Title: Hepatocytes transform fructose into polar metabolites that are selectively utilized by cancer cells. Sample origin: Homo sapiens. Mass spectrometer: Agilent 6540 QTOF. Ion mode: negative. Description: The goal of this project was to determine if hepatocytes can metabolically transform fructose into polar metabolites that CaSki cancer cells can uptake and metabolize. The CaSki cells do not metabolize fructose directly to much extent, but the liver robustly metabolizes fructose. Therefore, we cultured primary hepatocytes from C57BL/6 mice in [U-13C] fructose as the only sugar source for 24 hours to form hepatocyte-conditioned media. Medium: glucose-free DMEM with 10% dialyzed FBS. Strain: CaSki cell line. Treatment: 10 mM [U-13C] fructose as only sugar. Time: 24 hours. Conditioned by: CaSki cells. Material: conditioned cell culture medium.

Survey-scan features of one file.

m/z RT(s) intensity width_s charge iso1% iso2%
860.058 1203 1.0e3 28 - - -
182.994 1203 1.0e3 16 - - -
284.274 1204 9.3e2 7 - - -
312.918 1204 6.8e2 9 - - -
237.130 1204 5.4e2 7 - - -
280.987 1205 1.1e3 29 - - -
364.877 1205 7.0e2 21 - - -
864.720 1205 6.5e2 9 - - -
1037.675 1205 5.8e2 6 - - -
1049.987 1206 8.0e2 34 - - -
931.705 1206 6.9e2 24 - - -
825.736 1207 8.1e2 13 - - -
230.988 1208 1.4e3 78 - - -
378.891 1208 9.3e2 15 - - -
176.850 1209 8.0e2 8 - - -
1155.952 1209 5.9e2 6 - - -
1226.600 1209 5.5e2 22 - - -
95.981 1210 1.0e3 17 - - -
143.033 1210 9.3e2 28 - - -
944.036 1210 9.1e2 22 - - -
180.844 1210 6.2e2 11 - - -
123.997 1211 1.4e3 23 - - -
428.838 1211 7.7e2 7 - - -
895.707 1212 6.7e2 20 - - -
282.985 1212 6.1e2 15 - - -
1162.643 1212 5.4e2 6 - - -
324.980 1213 1.6e3 46 - - -
490.971 1213 9.6e2 46 - - -
218.924 1213 7.2e2 15 - - -
196.871 1214 9.0e2 7 - - -
250.943 1214 7.6e2 14 - - -
401.880 1215 1.5e3 14 - - -
185.078 1215 1.3e3 14 - - -
194.873 1215 9.3e2 15 - - -
296.910 1215 8.4e2 10 - - -
238.932 1215 7.9e2 10 - - -
368.390 1215 6.2e2 11 - - -
1015.006 1215 5.9e2 8 - - -
182.936 1215 5.9e2 13 - - -
944.368 1215 5.7e2 15 - - -
106.005 1216 1.4e3 51 - - -
1001.345 1216 1.2e3 16 - - -
284.270 1216 1.1e3 32 - - -
294.183 1216 7.9e2 11 - - -
1001.684 1216 6.1e2 14 - - -
791.748 1217 1.8e3 31 - - -
802.748 1217 1.5e3 13 - - -
1003.676 1217 1.0e3 51 - - -
348.393 1217 9.2e2 4 - - -
1050.003 1217 7.8e2 16 - - -
1037.666 1217 6.3e2 18 - - -
1085.312 1218 1.0e3 53 - - -
338.914 1218 9.7e2 11 - - -
754.090 1218 7.7e2 35 - - -
176.845 1218 5.5e2 15 - - -
123.994 1219 1.5e3 6 - - -
96.979 1219 1.3e3 43 - - -
258.915 1219 1.0e3 10 - - -
116.933 1219 8.0e2 7 - - -
417.846 1219 6.8e2 39 - - -
180.992 1219 6.7e2 18 - - -
340.907 1220 6.3e2 7 - - -
1155.974 1220 5.8e2 12 - - -
296.913 1221 1.4e3 6 - - -
970.689 1221 1.1e3 47 - - -
508.847 1222 5.9e2 6 - - -
196.869 1223 7.5e2 7 - - -
1301.579 1223 6.3e2 9 - - -
1085.326 1223 6.1e2 6 - - -
1338.065 1223 5.4e2 8 - - -
802.740 1224 1.2e3 5 - - -
250.943 1224 8.2e2 5 - - -
838.387 1224 7.8e2 5 - - -
1205.604 1224 7.0e2 12 - - -
1222.603 1224 6.8e2 8 - - -
99.045 1224 6.0e2 24 - - -
652.795 1225 1.1e3 22 - - -
124.973 1225 1.0e3 33 - - -
767.417 1225 7.8e2 21 - - -
984.177 1225 6.3e2 6 - - -
878.201 1225 5.6e2 10 - - -
218.926 1225 5.4e2 10 - - -
895.377 1226 1.3e3 43 - - -
280.990 1226 9.7e2 13 - - -
789.418 1226 8.1e2 22 - - -
178.849 1226 6.0e2 5 - - -
441.865 1227 1.7e3 9 - - -
236.936 1227 8.8e2 6 - - -
350.873 1227 6.3e2 7 - - -
1226.617 1227 5.9e2 7 - - -
95.984 1228 8.6e2 16 - - -
426.850 1228 7.8e2 15 - - -
825.072 1228 7.4e2 13 - - -
127.901 1228 5.9e2 6 - - -
182.989 1229 1.1e3 8 - - -
99.043 1229 9.4e2 24 - - -
338.910 1229 8.5e2 10 - - -
186.977 1229 8.1e2 21 - - -
1195.605 1229 7.2e2 38 - - -
428.843 1229 7.1e2 14 - - -
59.001 1229 6.2e2 8 - - -
227.205 1229 6.0e2 20 - - -
166.057 1230 1.3e3 34 - - -
979.680 1230 5.6e2 13 - - -
151.001 1231 1.8e3 25 - - -
258.918 1231 1.1e3 58 - - -
950.696 1231 1.1e3 34 - - -
196.871 1231 1.0e3 38 - - -
178.843 1231 5.9e2 6 - - -
878.707 1231 5.5e2 15 - - -
185.082 1232 1.6e3 19 - - -
426.844 1232 1.1e3 8 - - -
1071.989 1232 9.4e2 18 - - -
767.427 1232 6.6e2 15 - - -
544.978 1232 6.4e2 9 - - -
1191.283 1232 6.0e2 16 - - -
480.859 1233 1.1e3 11 - - -
1038.675 1233 6.1e2 8 - - -
324.976 1234 1.3e3 9 - - -
461.906 1234 7.4e2 7 - - -
898.707 1234 6.8e2 11 - - -
203.986 1234 6.6e2 10 - - -
117.956 1234 6.0e2 12 - - -
284.275 1235 1.1e3 39 - - -
1177.952 1235 5.4e2 25 - - -
654.799 1236 9.0e2 15 - - -
194.870 1236 8.6e2 13 - - -
758.768 1236 8.2e2 4 - - -
282.984 1236 5.9e2 12 - - -
754.091 1237 9.2e2 9 - - -
1109.647 1237 7.5e2 28 - - -
204.914 1237 6.4e2 13 - - -
580.316 1237 6.4e2 6 - - -
1285.085 1238 6.4e2 11 - - -
165.974 1238 6.0e2 8 - - -
174.962 1239 1.5e3 13 - - -
346.881 1239 1.2e3 10 - - -
826.745 1239 8.6e2 19 - - -
111.002 1239 6.0e2 4 - - -
364.881 1240 1.0e3 34 - - -
1050.001 1240 9.1e2 10 - - -
180.990 1240 7.4e2 10 - - -
536.817 1240 6.1e2 19 - - -
772.751 1240 6.1e2 7 - - -
825.056 1241 8.3e2 5 - - -
294.180 1241 7.0e2 12 - - -
633.289 1241 6.5e2 13 - - -
186.976 1242 1.1e3 23 - - -
1003.681 1242 9.6e2 12 - - -
59.001 1242 8.8e2 18 - - -
116.940 1242 8.6e2 7 - - -
194.874 1242 8.3e2 6 - - -
1162.621 1242 6.6e2 26 - - -
966.347 1242 6.0e2 16 - - -
494.978 1243 6.4e2 9 - - -
163.998 1243 5.5e2 16 - - -
312.918 1244 1.6e3 27 - - -
324.890 1244 1.0e3 17 - - -
453.857 1245 1.6e3 13 - - -
758.767 1245 1.2e3 7 - - -
269.959 1245 9.1e2 12 - - -
1036.977 1245 7.8e2 13 - - -
1015.009 1245 6.2e2 7 - - -
1258.591 1245 5.6e2 12 - - -
312.923 1246 1.5e3 12 - - -
719.767 1246 1.2e3 21 - - -
966.699 1246 6.8e2 12 - - -
149.005 1246 6.7e2 10 - - -
461.900 1246 5.9e2 37 - - -
898.720 1246 5.5e2 7 - - -
230.982 1247 1.1e3 15 - - -
490.968 1247 7.9e2 26 - - -
931.358 1247 7.6e2 6 - - -
932.708 1248 9.5e2 11 - - -
373.872 1248 5.9e2 13 - - -
951.694 1248 5.8e2 5 - - -
309.954 1248 5.4e2 7 - - -
123.972 1249 1.8e3 22 - - -
1191.288 1249 6.4e2 9 - - -
1038.662 1249 6.3e2 14 - - -
683.451 1250 1.3e3 10 - - -
1184.627 1250 6.5e2 8 - - -
227.206 1250 6.4e2 14 - - -
417.856 1250 6.0e2 14 - - -
1098.665 1251 9.5e2 22 - - -
324.984 1251 9.4e2 8 - - -
194.870 1251 8.5e2 6 - - -
719.090 1251 6.4e2 16 - - -
1301.563 1251 6.4e2 17 - - -
803.076 1251 6.2e2 9 - - -
350.874 1251 5.7e2 4 - - -
789.404 1252 1.5e3 7 - - -
426.846 1252 1.2e3 8 - - -
346.876 1252 1.1e3 23 - - -
1275.091 1253 7.0e2 9 - - -
860.393 1253 6.6e2 22 - - -
151.000 1254 1.7e3 28 - - -
825.038 1254 1.1e3 10 - - -
972.697 1254 7.5e2 19 - - -
979.684 1254 6.4e2 27 - - -
294.185 1254 6.1e2 7 - - -
180.993 1254 5.5e2 9 - - -
1109.629 1254 5.4e2 8 - - -
1049.986 1255 1.1e3 42 - - -
112.990 1255 1.1e3 7 - - -
845.744 1255 9.2e2 8 - - -
1050.323 1255 6.5e2 16 - - -
277.930 1256 1.2e3 32 - - -
845.230 1256 8.6e2 9 - - -
258.916 1256 7.1e2 4 - - -
909.722 1257 9.3e2 25 - - -
280.987 1257 8.5e2 7 - - -
951.687 1257 6.1e2 11 - - -
1078.642 1257 6.0e2 5 - - -
174.959 1258 1.2e3 16 - - -
1177.946 1258 9.3e2 32 - - -
393.867 1258 6.4e2 23 - - -
343.899 1259 1.1e3 69 - - -
256.240 1259 1.1e3 48 - - -
1037.165 1259 9.7e2 31 - - -
163.992 1259 6.7e2 17 - - -
754.744 1259 5.7e2 9 - - -
825.234 1260 1.4e3 22 - - -
348.038 1260 1.4e3 7 - - -
182.993 1260 1.2e3 16 - - -
944.023 1260 1.1e3 17 - - -
273.931 1260 8.7e2 26 - - -
330.906 1260 8.4e2 54 - - -
1213.275 1260 5.5e2 12 - - -
185.080 1261 1.9e3 17 - - -
250.945 1261 1.5e3 36 - - -
237.937 1261 1.3e3 25 - - -
426.851 1261 1.0e3 14 - - -
767.748 1261 7.5e2 11 - - -
95.063 1261 5.4e2 17 - - -
1107.307 1262 8.6e2 51 - - -
982.005 1262 8.5e2 20 - - -
910.709 1262 6.3e2 7 - - -
1191.283 1262 6.3e2 28 - - -
96.984 1263 1.4e3 8 - - -
280.983 1263 9.1e2 8 - - -
852.721 1263 8.2e2 5 - - -
984.672 1263 5.8e2 7 - - -
417.851 1264 6.3e2 12 - - -
1163.617 1264 5.8e2 10 - - -
1090.143 1264 5.6e2 6 - - -
147.965 1264 5.4e2 7 - - -
613.071 1265 9.9e2 8 - - -
825.390 1265 9.7e2 20 - - -
1109.647 1265 8.3e2 24 - - -
134.974 1265 7.7e2 12 - - -
966.340 1265 7.1e2 20 - - -
580.826 1265 7.0e2 9 - - -
1301.577 1265 6.5e2 31 - - -
1222.625 1265 6.4e2 17 - - -
58.030 1265 6.3e2 21 - - -
993.999 1265 5.8e2 7 - - -
732.098 1266 1.4e3 29 - - -
230.985 1266 1.3e3 16 - - -
116.940 1266 1.0e3 7 - - -
163.995 1266 6.9e2 9 - - -
648.117 1266 6.4e2 14 - - -
944.696 1266 6.0e2 12 - - -
919.713 1266 5.6e2 7 - - -
1071.987 1267 1.3e3 25 - - -
719.095 1267 7.7e2 11 - - -
258.917 1267 7.3e2 19 - - -
931.356 1268 8.1e2 11 - - -
972.706 1268 7.3e2 10 - - -
852.734 1268 7.3e2 4 - - -
720.766 1268 5.6e2 13 - - -
185.974 1269 1.8e3 53 - - -
789.744 1269 9.6e2 27 - - -
655.309 1269 6.3e2 6 - - -
187.957 1269 5.4e2 7 - - -
580.317 1270 1.2e3 28 - - -
393.866 1270 7.0e2 10 - - -
350.873 1270 6.6e2 5 - - -
896.040 1270 6.5e2 12 - - -
732.427 1270 6.3e2 24 - - -
633.798 1271 1.2e3 28 - - -
536.817 1271 6.5e2 29 - - -
325.186 1271 6.4e2 7 - - -
707.791 1271 5.9e2 7 - - -
1078.658 1271 5.4e2 10 - - -
203.989 1272 9.4e2 41 - - -
250.943 1273 1.5e3 14 - - -
344.988 1273 1.5e3 13 - - -
931.034 1273 1.3e3 18 - - -
548.840 1273 1.0e3 8 - - -
269.960 1273 8.6e2 21 - - -
754.422 1273 8.4e2 28 - - -
227.205 1273 6.1e2 6 - - -
1275.077 1273 5.9e2 10 - - -
803.401 1273 5.6e2 7 - - -
547.835 1274 1.7e3 35 - - -
1016.684 1274 9.3e2 44 - - -
878.721 1274 9.2e2 20 - - -
1301.561 1274 8.6e2 17 - - -
910.710 1274 7.2e2 22 - - -
527.331 1274 6.5e2 7 - - -
653.798 1274 6.2e2 15 - - -
825.058 1275 1.6e3 32 - - -
186.974 1275 1.3e3 26 - - -
838.388 1275 8.8e2 20 - - -
131.968 1275 7.6e2 11 - - -
1004.172 1275 6.9e2 18 - - -
772.744 1276 1.3e3 7 - - -
845.732 1276 9.5e2 27 - - -
1037.318 1276 7.1e2 7 - - -
284.271 1277 1.1e3 43 - - -
1038.675 1277 1.0e3 36 - - -
951.689 1277 7.8e2 19 - - -
1155.951 1277 6.6e2 32 - - -
1015.336 1277 5.8e2 9 - - -
1090.149 1277 5.4e2 21 - - -
60.010 1277 5.4e2 12 - - -
166.054 1278 1.0e3 27 - - -
444.973 1278 7.6e2 9 - - -
1085.317 1279 1.1e3 55 - - -
256.241 1279 8.5e2 6 - - -
294.186 1279 7.5e2 7 - - -
767.754 1279 5.7e2 7 - - -
633.803 1280 1.2e3 4 - - -
96.984 1280 1.1e3 14 - - -
1226.608 1280 8.7e2 43 - - -
116.940 1280 7.7e2 8 - - -
838.403 1280 7.3e2 8 - - -
1050.322 1280 6.9e2 11 - - -
1338.060 1280 5.7e2 7 - - -
898.209 1281 1.4e3 42 - - -
250.946 1281 1.2e3 11 - - -
719.096 1281 9.8e2 18 - - -
852.725 1281 8.9e2 13 - - -
909.035 1281 8.9e2 8 - - -
966.690 1281 5.8e2 8 - - -
979.351 1282 1.4e3 91 - - -
230.986 1282 9.3e2 7 - - -
580.816 1282 8.8e2 25 - - -
979.684 1282 7.5e2 7 - - -
121.997 1282 6.5e2 7 - - -
655.297 1282 6.5e2 21 - - -
1184.624 1282 6.4e2 22 - - -
368.039 1283 1.6e3 13 - - -
686.783 1283 1.6e3 41 - - -
1056.662 1283 1.4e3 74 - - -
878.709 1283 8.9e2 11 - - -
1195.612 1283 8.7e2 38 - - -
1182.622 1283 8.2e2 31 - - -
860.376 1283 6.8e2 12 - - -
984.675 1283 6.2e2 9 - - -
692.783 1283 5.7e2 14 - - -
971.691 1284 9.7e2 42 - - -
194.871 1284 8.2e2 33 - - -
817.412 1284 7.7e2 27 - - -
394.978 1285 1.3e3 17 - - -
426.846 1285 1.2e3 26 - - -
707.772 1285 8.2e2 14 - - -
324.887 1285 8.2e2 17 - - -
1213.273 1285 7.7e2 19 - - -
1222.614 1285 7.7e2 8 - - -
860.724 1285 7.7e2 12 - - -
59.001 1285 7.4e2 31 - - -
1190.114 1285 7.2e2 9 - - -
838.736 1285 6.0e2 10 - - -
364.878 1286 9.6e2 11 - - -
909.049 1286 8.3e2 15 - - -
1275.085 1286 7.8e2 14 - - -
373.868 1286 6.8e2 10 - - -
185.081 1287 1.9e3 12 - - -
683.444 1287 1.8e3 61 - - -
931.356 1287 8.7e2 28 - - -
1354.548 1287 6.5e2 12 - - -
274.928 1287 6.4e2 11 - - -
838.721 1287 5.6e2 9 - - -
790.087 1288 8.4e2 16 - - -
180.989 1288 7.2e2 10 - - -
590.821 1288 6.9e2 44 - - -
782.075 1288 6.3e2 10 - - -
1002.005 1288 5.5e2 16 - - -
163.992 1289 7.6e2 16 - - -
449.864 1289 7.4e2 50 - - -
330.903 1289 5.8e2 12 - - -
845.236 1290 1.1e3 10 - - -
107.933 1290 1.0e3 9 - - -
873.721 1290 8.8e2 29 - - -
61.058 1290 8.0e2 43 - - -
325.188 1290 7.3e2 13 - - -
338.909 1290 7.2e2 6 - - -
485.857 1290 6.9e2 40 - - -
1085.644 1290 6.5e2 8 - - -
909.040 1291 9.4e2 13 - - -
754.422 1291 8.9e2 21 3 83 -
746.758 1291 7.0e2 8 - - -
648.121 1291 6.5e2 12 - - -
122.003 1291 6.3e2 8 - - -
1036.965 1292 9.5e2 10 - - -
838.395 1292 8.9e2 23 - - -
803.066 1292 8.6e2 17 - - -
944.356 1292 7.5e2 30 - - -
